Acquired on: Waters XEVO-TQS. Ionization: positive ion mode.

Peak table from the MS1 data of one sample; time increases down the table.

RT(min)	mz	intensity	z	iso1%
4.81	148.223	3.6e6	-	-
4.81	237.940	3.4e6	-	-
4.81	182.356	3.4e6	-	-
4.81	150.400	3.3e6	-	-
4.81	82.708	3.3e6	-	-
4.81	129.139	3.3e6	-	-
4.81	129.011	3.3e6	-	-
4.81	181.908	3.0e6	-	-
4.81	188.119	2.9e6	-	-
4.81	128.755	2.6e6	-	-
4.81	178.129	2.5e6	-	-
4.81	240.373	2.4e6	-	-
4.81	226.542	2.3e6	-	-
4.81	226.157	2.2e6	-	-
4.84	59.075	4.5e7	-	-
4.84	59.972	2.5e7	-	-
4.84	59.715	2.1e7	-	-
4.84	59.587	1.6e7	-	-
4.84	59.459	1.5e7	-	-
4.84	56.257	9.2e6	-	-
4.84	55.616	8.9e6	-	-
4.84	56.321	8.7e6	-	-
4.84	83.092	6.8e6	-	-
4.84	83.220	6.1e6	-	-
4.84	173.583	6.1e6	-	-
4.84	222.187	5.5e6	-	-
4.84	143.100	5.5e6	-	-
4.84	235.314	4.7e6	-	-
4.84	147.583	4.4e6	-	-
4.84	60.676	4.3e6	-	-
4.84	143.292	4.3e6	-	-
4.84	83.348	4.0e6	-	-
4.84	221.995	3.9e6	-	-
4.84	163.528	3.9e6	-	-
4.84	142.651	3.2e6	-	-
4.84	82.772	3.2e6	-	-
4.84	138.553	3.0e6	-	-
4.84	58.242	2.9e6	-	-
4.84	183.701	2.8e6	-	-
4.84	60.868	2.7e6	-	-
